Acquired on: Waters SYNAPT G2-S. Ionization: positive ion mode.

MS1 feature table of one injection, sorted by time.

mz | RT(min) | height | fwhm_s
444.223 | 4.10 | 5.7e2 | 4
107.049 | 4.10 | 5.3e2 | 18
249.110 | 4.10 | 5.2e2 | 12
151.076 | 4.10 | 5.1e2 | 6
165.055 | 4.12 | 9.3e2 | 4
207.066 | 4.12 | 6.8e2 | 4
285.102 | 4.12 | 5.2e2 | 8
165.092 | 4.12 | 4.4e2 | 3
239.058 | 4.12 | 4.1e2 | 4
137.097 | 4.12 | 3.6e2 | 5
267.120 | 4.12 | 3.5e2 | 9
149.097 | 4.12 | 3.3e2 | 9
123.044 | 4.14 | 1.7e3 | 17
339.053 | 4.14 | 9.5e2 | 15
347.113 | 4.14 | 5.7e2 | 6
331.074 | 4.14 | 5.0e2 | 17
421.038 | 4.15 | 8.5e2 | 19
459.091 | 4.15 | 8.3e2 | 4
265.083 | 4.15 | 6.9e2 | 7
407.049 | 4.15 | 6.8e2 | 20
252.160 | 4.15 | 3.9e2 | 6
131.088 | 4.15 | 3.6e2 | 9
243.102 | 4.17 | 2.4e3 | 13
331.078 | 4.17 | 6.8e2 | 9
261.113 | 4.17 | 5.5e2 | 4
362.011 | 4.17 | 3.8e2 | 8
229.123 | 4.19 | 1.1e3 | 4
325.150 | 4.19 | 9.5e2 | 5
177.164 | 4.19 | 5.7e2 | 5
233.079 | 4.20 | 1.1e3 | 7
133.065 | 4.20 | 5.6e2 | 18
240.159 | 4.20 | 4.0e2 | 4
341.243 | 4.22 | 8.9e2 | 4
217.105 | 4.22 | 7.0e2 | 9
171.149 | 4.22 | 6.0e2 | 10
149.060 | 4.22 | 5.0e2 | 8
241.018 | 4.22 | 4.6e2 | 49
196.144 | 4.22 | 4.3e2 | 5
251.162 | 4.24 | 6.3e2 | 9
401.237 | 4.24 | 3.3e2 | 13
151.112 | 4.24 | 3.2e2 | 7
359.034 | 4.27 | 3.6e2 | 15
271.060 | 4.29 | 1.9e3 | 22
282.929 | 4.29 | 3.6e2 | 14
248.914 | 4.31 | 4.2e2 | 6
105.004 | 4.31 | 3.6e2 | 15
407.166 | 4.34 | 1.3e3 | 6
351.017 | 4.34 | 8.3e2 | 29
173.133 | 4.34 | 5.6e2 | 6
135.081 | 4.34 | 3.8e2 | 5
216.941 | 4.34 | 3.4e2 | 17
220.919 | 4.34 | 3.4e2 | 11
191.143 | 4.35 | 1.2e3 | 6
372.238 | 4.35 | 6.7e2 | 11
209.154 | 4.35 | 4.7e2 | 6
296.953 | 4.35 | 3.9e2 | 10
237.146 | 4.39 | 7.0e2 | 7
196.961 | 4.39 | 4.3e2 | 5
123.045 | 4.39 | 4.1e2 | 10
139.988 | 4.42 | 4.1e2 | 12
233.904 | 4.42 | 3.5e2 | 11
276.906 | 4.42 | 3.3e2 | 10
299.055 | 4.44 | 6.1e3 | 5
125.986 | 4.44 | 8.1e2 | 52
497.069 | 4.44 | 5.9e2 | 4
258.963 | 4.44 | 3.6e2 | 11
168.954 | 4.44 | 3.5e2 | 8
181.980 | 4.44 | 3.4e2 | 6
110.009 | 4.46 | 4.1e2 | 5
250.912 | 4.46 | 3.4e2 | 8
176.956 | 4.47 | 5.2e2 | 88
105.004 | 4.47 | 4.6e2 | 7
267.062 | 4.49 | 3.9e2 | 20
344.152 | 4.49 | 3.4e2 | 9
144.035 | 4.51 | 1.5e3 | 121
412.142 | 4.52 | 3.2e3 | 5
325.213 | 4.52 | 1.3e3 | 5
364.139 | 4.52 | 1.1e3 | 6
271.077 | 4.52 | 8.0e2 | 4
277.047 | 4.52 | 7.0e2 | 4
239.060 | 4.52 | 6.8e2 | 4
236.987 | 4.52 | 5.8e2 | 24
285.101 | 4.52 | 5.6e2 | 6
173.083 | 4.52 | 5.0e2 | 3
188.107 | 4.52 | 4.4e2 | 8
265.143 | 4.52 | 3.4e2 | 10
331.209 | 4.52 | 3.4e2 | 20
243.080 | 4.52 | 3.3e2 | 5
390.120 | 4.54 | 7.6e2 | 4
396.111 | 4.54 | 7.6e2 | 4
395.078 | 4.56 | 3.4e2 | 4
257.080 | 4.58 | 1.4e3 | 6
132.004 | 4.58 | 3.8e2 | 15
166.959 | 4.60 | 2.5e3 | 127
179.991 | 4.60 | 1.1e3 | 64
232.989 | 4.60 | 6.5e2 | 8
234.987 | 4.60 | 4.5e2 | 8
264.983 | 4.62 | 6.5e2 | 84
184.970 | 4.62 | 4.4e2 | 49
138.964 | 4.64 | 1.0e3 | 121
